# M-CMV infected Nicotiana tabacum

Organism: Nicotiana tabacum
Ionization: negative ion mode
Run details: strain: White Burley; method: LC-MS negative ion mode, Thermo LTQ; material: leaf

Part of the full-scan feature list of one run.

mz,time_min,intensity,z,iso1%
307.1,3.52,3.0e3,1,24
853.5,3.52,1.2e3,-,-
258.6,3.52,1.1e3,-,-
571.1,3.52,8.7e2,-,-
487.4,3.52,8.6e2,-,-
600.5,3.53,1.2e3,-,-
275.1,3.53,8.5e2,-,-
666.3,3.53,8.3e2,-,-
273.1,3.53,8.2e2,-,-
684.4,3.53,4.4e3,1,36
647.4,3.53,4.3e3,-,-
505.4,3.53,1.9e3,-,-
669.1,3.53,1.2e3,1,59
403.2,3.53,8.7e2,-,-
457.1,3.54,3.7e3,-,-
591.3,3.54,1.4e3,-,-
506.5,3.54,1.0e3,-,-
604.3,3.54,8.3e2,-,-
144.1,3.55,3.6e3,-,-
884.4,3.55,3.3e3,-,-
442.4,3.55,2.6e3,1,27
154.1,3.55,2.3e3,-,-
456.7,3.55,2.0e3,-,-
486.4,3.55,1.8e3,-,-
646.2,3.55,1.8e3,-,-
222.2,3.55,1.5e3,-,-
328.3,3.55,1.2e3,-,-
557.2,3.55,1.0e3,-,-
509.4,3.55,9.4e2,-,-
383.0,3.56,1.1e3,1,42
378.3,3.56,9.0e2,-,-
817.8,3.56,8.8e2,-,-
886.5,3.56,8.3e2,-,-
220.9,3.57,5.2e3,-,-
454.7,3.57,2.5e3,-,-
470.3,3.57,9.3e2,-,-
329.2,3.57,8.8e2,-,-
411.2,3.57,1.8e3,-,-
531.2,3.57,1.2e3,1,51
454.1,3.57,1.2e3,-,-
314.2,3.57,1.1e3,-,-
369.2,3.58,2.6e3,1,22
250.4,3.58,2.4e3,-,-
696.2,3.58,1.3e3,-,-
341.3,3.59,3.3e3,1,22
435.3,3.59,2.3e3,1,29
463.2,3.59,1.9e3,-,-
623.4,3.59,1.8e3,1,42
696.3,3.59,1.7e3,-,-
731.2,3.59,1.5e3,-,-
272.9,3.59,1.1e3,-,-
573.5,3.59,9.8e2,-,-
597.8,3.59,8.1e2,-,-
507.5,3.60,2.5e3,-,-
518.4,3.60,1.2e3,-,-
286.2,3.60,1.2e3,-,-
355.2,3.60,1.1e3,-,-
261.2,3.60,9.8e2,-,-
610.8,3.60,7.9e2,-,-
364.3,3.60,7.2e2,-,-
535.3,3.61,6.0e3,1,33
490.5,3.61,5.3e3,1,29
652.3,3.61,1.2e3,-,-
239.1,3.62,5.5e3,1,18
220.9,3.62,4.6e3,-,-
373.2,3.62,2.1e3,1,29
197.2,3.62,1.9e3,-,-
608.5,3.62,1.6e3,1,42
301.2,3.62,9.8e2,-,-
625.1,3.62,9.3e2,-,-
833.3,3.62,9.0e2,-,-
523.4,3.62,7.5e2,-,-
663.7,3.62,7.4e2,-,-
620.8,3.62,7.2e2,-,-
983.3,3.62,3.2e3,1,49
835.5,3.62,2.6e3,1,75
160.3,3.62,2.0e3,-,-
579.2,3.62,1.5e3,-,-
451.3,3.62,1.4e3,-,-
410.6,3.62,1.3e3,-,-
454.1,3.62,1.2e3,-,-
421.3,3.62,9.6e2,-,-
477.3,3.62,7.9e2,-,-
573.3,3.62,7.8e2,-,-
576.6,3.62,7.7e2,-,-
399.3,3.63,1.6e3,-,-
803.4,3.63,1.5e3,-,-
469.4,3.63,8.9e2,-,-
372.2,3.63,8.2e2,-,-
565.8,3.63,7.8e2,-,-
334.7,3.63,7.6e2,-,-
681.3,3.63,7.5e2,-,-
502.1,3.64,1.7e3,-,-
331.2,3.64,1.5e3,-,-
258.9,3.64,1.1e3,-,-
393.2,3.65,1.7e3,-,-
479.2,3.65,1.6e3,-,-
206.2,3.65,1.0e3,-,-
497.1,3.65,7.4e2,-,-
542.9,3.66,5.3e3,1,23
